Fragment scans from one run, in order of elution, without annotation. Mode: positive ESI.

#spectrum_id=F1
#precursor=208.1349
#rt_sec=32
m/z (Th)   height
76.986     3
84.084     4
88.071     3
103.055    4
112.090    4
120.043    4
120.084    5
121.025    3
121.067    100
132.068    3
146.066    3
148.097    3
152.003    3
152.980    3
162.015    5
164.073    4
179.073    4
190.077    3
192.067    3
193.013    3
194.059    4
199.943    3
208.135    54
$$$$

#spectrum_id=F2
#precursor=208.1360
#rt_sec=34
m/z (Th)   height
93.070     8
94.064     12
97.029     7
99.120     8
121.067    85
122.068    6
123.118    7
125.970    6
139.983    6
153.991    5
156.975    5
160.031    6
168.040    6
184.969    5
186.970    8
208.137    100
$$$$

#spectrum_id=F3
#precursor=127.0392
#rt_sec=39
m/z (Th)   height
84.961     52
86.955     4
97.992     5
99.004     5
102.970    13
103.972    5
108.039    7
110.975    5
127.041    100
$$$$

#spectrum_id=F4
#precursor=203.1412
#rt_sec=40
m/z (Th)   height
86.098     15
108.054    7
114.977    8
115.998    6
122.069    7
123.119    5
130.059    7
131.862    6
132.102    100
132.984    5
142.064    5
148.040    9
157.135    27
178.014    5
178.953    10
179.125    7
181.012    5
181.059    5
184.972    6
185.060    8
186.087    6
186.956    7
189.121    5
203.141    85
$$$$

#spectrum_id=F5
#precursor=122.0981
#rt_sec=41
m/z (Th)   height
82.983     3
97.994     5
103.056    4
104.011    3
105.072    100
106.058    4
106.073    10
122.098    42
$$$$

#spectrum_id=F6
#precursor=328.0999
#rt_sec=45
m/z (Th)   height
83.092     14
86.098     10
87.100     8
95.089     11
98.017     8
99.983     8
115.076    8
121.069    7
140.071    8
157.027    10
163.067    9
178.080    9
188.082    10
213.124    27
217.003    9
227.055    10
229.163    8
231.992    13
235.052    9
244.935    8
257.037    8
257.989    10
258.087    7
268.039    7
268.085    8
270.108    7
276.310    10
279.106    11
279.795    9
286.973    8
287.041    7
306.977    9
310.131    9
313.263    10
326.136    9
328.101    100
$$$$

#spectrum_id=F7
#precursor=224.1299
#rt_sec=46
m/z (Th)   height
84.960     6
95.081     8
98.060     9
105.071    34
111.100    6
120.083    6
134.101    7
138.975    6
164.092    9
164.111    10
172.010    6
179.018    9
179.985    4
183.070    7
183.980    8
184.967    9
184.999    8
186.816    10
190.987    7
194.997    5
200.140    5
202.064    7
208.011    7
216.973    6
216.998    7
219.018    5
224.129    100
$$$$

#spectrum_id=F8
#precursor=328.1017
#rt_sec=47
m/z (Th)   height
82.038     10
95.087     7
129.107    8
130.068    8
138.056    9
155.084    5
171.076    8
175.027    6
187.062    6
195.095    7
208.032    6
209.026    7
216.959    5
226.039    6
228.151    9
230.057    12
239.053    5
242.829    6
244.162    5
247.134    9
263.093    7
268.074    5
270.083    6
276.985    8
277.163    6
278.081    9
283.094    5
284.039    7
302.912    5
304.050    8
308.256    7
310.100    8
311.090    10
326.157    6
326.383    5
328.101    100
$$$$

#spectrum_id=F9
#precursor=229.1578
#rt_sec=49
m/z (Th)   height
86.098     42
86.963     5
87.101     7
102.973    8
108.998    5
116.072    84
122.034    4
130.111    6
139.082    4
161.021    5
163.906    4
163.944    9
163.999    5
164.038    5
165.941    7
167.009    4
171.036    8
171.990    6
179.059    6
180.153    4
181.950    6
182.103    6
185.151    6
186.026    5
187.040    7
203.016    5
204.973    10
205.027    4
218.034    7
225.059    5
225.146    5
229.158    100
$$$$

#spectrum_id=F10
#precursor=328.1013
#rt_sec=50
m/z (Th)   height
84.046     6
130.084    6
145.051    6
155.001    6
163.079    6
163.963    5
175.952    8
178.015    7
183.062    6
195.075    5
213.127    14
214.124    6
246.034    7
246.103    6
253.955    4
254.026    15
262.929    4
264.881    5
268.011    6
269.090    4
283.157    5
285.169    4
287.110    9
291.015    5
292.020    4
294.063    4
296.141    5
298.318    4
302.970    9
304.079    6
310.095    6
310.168    4
312.152    5
320.904    5
326.344    6
328.103    100
$$$$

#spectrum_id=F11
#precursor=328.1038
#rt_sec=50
m/z (Th)   height
86.060     6
109.100    9
117.075    12
119.086    11
133.036    9
133.088    8
146.056    7
149.052    7
168.074    7
170.936    7
176.019    6
183.151    13
185.044    7
191.041    7
211.108    8
211.143    7
213.124    10
215.106    8
216.104    7
216.908    7
225.121    8
234.885    8
237.759    7
241.106    6
250.069    16
255.063    7
262.108    7
268.075    6
280.105    7
283.908    6
308.065    9
309.075    7
309.185    7
310.054    8
310.089    7
328.101    100
$$$$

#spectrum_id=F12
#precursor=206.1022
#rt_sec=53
m/z (Th)   height
115.054    4
117.062    5
118.067    7
132.083    6
143.076    4
144.081    10
146.062    42
147.065    4
159.093    9
170.059    5
188.072    100
189.075    11
$$$$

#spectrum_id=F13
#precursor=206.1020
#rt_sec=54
m/z (Th)   height
118.066    12
132.082    9
142.067    4
143.074    7
144.083    13
146.061    46
147.063    4
159.094    8
170.061    5
188.073    100
189.077    16
$$$$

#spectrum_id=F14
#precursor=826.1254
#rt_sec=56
m/z (Th)   height
188.072    20
205.067    13
205.098    38
208.064    7
267.030    7
362.883    6
414.481    6
415.921    7
438.932    8
478.010    9
502.041    8
505.535    8
506.965    6
518.949    6
520.958    8
528.954    9
531.545    6
537.335    7
539.397    6
540.003    9
554.085    7
558.028    6
559.921    8
593.329    11
604.931    9
621.919    12
622.033    100
623.022    9
630.510    7
632.024    6
643.031    6
644.000    9
682.310    7
745.136    7
747.019    8
768.386    8
$$$$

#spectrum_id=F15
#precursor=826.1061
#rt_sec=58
m/z (Th)   height
146.062    8
160.093    9
182.959    7
188.072    29
204.088    8
205.053    10
205.099    8
206.096    12
268.979    7
274.053    9
287.951    8
301.350    11
315.130    7
323.960    7
352.911    8
408.020    7
418.317    9
475.995    7
518.393    8
522.477    7
537.825    8
539.880    11
557.744    9
558.024    11
575.505    7
592.567    10
596.965    7
616.028    8
620.470    7
622.032    100
623.038    11
623.331    8
698.312    8
712.524    9
731.493    10
738.879    11
$$$$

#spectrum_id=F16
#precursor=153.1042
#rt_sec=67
m/z (Th)   height
98.988     5
123.089    19
129.075    9
135.092    23
139.025    9
153.103    100
$$$$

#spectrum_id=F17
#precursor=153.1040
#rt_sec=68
m/z (Th)   height
84.011     3
116.916    5
123.095    11
124.099    5
124.991    3
128.988    5
131.975    5
134.013    4
135.093    17
146.028    7
151.043    3
153.104    100
$$$$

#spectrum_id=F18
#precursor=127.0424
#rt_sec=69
m/z (Th)   height
84.936     11
84.961     65
85.961     5
97.995     8
102.972    39
108.045    13
120.960    10
120.980    5
127.041    100
$$$$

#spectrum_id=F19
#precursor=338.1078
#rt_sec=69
m/z (Th)   height
106.049    39
122.023    44
128.064    35
130.067    30
202.046    46
206.021    65
214.009    51
219.017    42
229.093    37
231.052    49
253.067    42
277.127    40
285.044    46
293.045    35
301.993    46
313.203    51
315.033    68
332.226    30
336.151    44
338.110    100
$$$$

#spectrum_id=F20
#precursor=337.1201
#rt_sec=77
m/z (Th)   height
127.056    57
128.070    47
131.977    47
159.008    45
163.037    32
190.124    42
192.902    47
193.084    42
198.049    53
212.061    53
213.044    42
216.026    57
235.121    36
239.943    49
244.079    30
246.919    42
257.069    66
259.117    68
262.984    36
265.121    60
267.012    53
272.858    42
275.113    57
291.131    38
291.871    36
293.903    40
298.901    49
299.943    60
303.739    91
316.252    49
319.190    40
325.930    45
330.931    34
330.981    36
331.218    100
335.163    43
$$$$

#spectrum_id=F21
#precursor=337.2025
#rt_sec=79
m/z (Th)   height
121.082    51
147.018    63
147.124    84
162.919    42
183.008    46
216.101    53
227.112    46
228.915    42
229.891    56
235.907    49
242.929    46
250.041    42
265.023    65
267.869    53
268.951    49
289.868    49
290.959    70
293.922    72
314.951    49
324.667    70
331.057    77
331.209    49
335.005    49
335.181    44
335.217    100
$$$$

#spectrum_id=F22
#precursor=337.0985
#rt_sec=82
m/z (Th)   height
162.921    33
186.146    33
191.030    32
193.130    40
201.011    47
203.051    32
208.996    51
211.060    40
216.041    30
219.029    46
219.956    61
225.972    53
229.880    40
257.103    42
267.097    28
284.063    37
285.098    39
287.021    39
294.149    56
294.982    30
300.962    47
306.934    37
308.873    33
311.910    28
330.925    40
331.223    100
332.895    40
333.151    37
335.101    33
335.173    30
$$$$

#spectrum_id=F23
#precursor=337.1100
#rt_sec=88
m/z (Th)   height
95.087     50
106.036    65
128.043    63
139.040    59
144.043    37
162.056    46
176.992    41
192.065    37
193.050    54
196.853    50
196.985    39
241.054    78
254.992    48
263.965    46
266.952    39
273.037    61
282.015    57
286.995    43
287.904    35
287.928    43
294.919    57
300.245    59
302.932    65
304.936    61
308.896    48
308.976    39
313.065    35
313.172    59
313.207    41
315.895    50
316.990    100
330.178    61
332.141    39
334.409    78
334.886    70
$$$$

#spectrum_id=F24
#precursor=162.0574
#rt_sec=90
m/z (Th)   height
84.960     18
113.967    4
129.025    9
134.831    6
144.047    12
147.034    6
148.040    5
149.046    6
154.901    5
160.030    8
162.057    100
$$$$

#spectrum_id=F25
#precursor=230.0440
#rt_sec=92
m/z (Th)   height
107.052    8
116.006    6
124.979    7
132.047    4
144.012    5
161.026    11
207.145    11
207.996    6
208.074    4
208.849    7
230.045    100
$$$$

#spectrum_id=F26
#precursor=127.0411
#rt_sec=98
m/z (Th)   height
81.072     5
84.045     4
84.962     35
99.003     5
102.972    14
120.979    7
127.042    100
$$$$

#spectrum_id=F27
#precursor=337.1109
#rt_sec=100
m/z (Th)   height
84.094     63
105.036    65
111.080    31
120.083    48
130.066    100
132.073    42
143.085    44
146.062    38
153.092    35
170.080    65
174.066    33
176.973    40
206.120    52
208.041    71
215.101    35
219.014    44
234.043    35
236.014    44
244.083    46
246.925    58
255.038    69
256.884    62
258.934    38
264.015    35
279.972    81
290.058    46
308.055    52
312.197    37
315.238    65
315.665    44
320.112    33
321.394    62
331.214    77
335.156    37
$$$$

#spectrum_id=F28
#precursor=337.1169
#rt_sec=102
m/z (Th)   height
121.065    21
130.069    100
163.057    26
175.057    32
188.147    19
199.050    21
208.055    20
215.037    21
218.137    24
219.017    27
242.046    26
242.925    17
263.012    20
290.194    31
291.217    27
292.106    19
292.999    21
293.079    29
313.209    20
319.185    26
319.674    26
329.205    20
330.032    33
330.101    17
331.215    19
333.236    17
335.218    16
$$$$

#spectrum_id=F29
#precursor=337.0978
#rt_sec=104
m/z (Th)   height
115.046    76
115.077    88
121.063    76
142.018    59
148.042    74
157.053    71
160.033    79
173.077    71
189.055    62
191.986    53
198.988    68
217.079    53
244.144    79
254.978    53
257.243    59
261.042    76
270.063    79
285.132    56
294.064    85
297.007    59
302.105    47
314.903    100
330.923    47
335.014    53
$$$$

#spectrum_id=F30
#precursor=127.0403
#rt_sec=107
m/z (Th)   height
84.960     100
86.954     6
100.068    7
102.972    7
108.048    7
109.027    7
120.982    13
127.039    72
$$$$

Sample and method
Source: Homo sapiens
Acquired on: impact
Material: feces
Time: day 12
Clinical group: healthy
Extract: ethanol-water (9:1)
Method: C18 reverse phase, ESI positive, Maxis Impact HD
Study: Malawi Legume Study
Keywords: Stool, metabolomics
MassIVE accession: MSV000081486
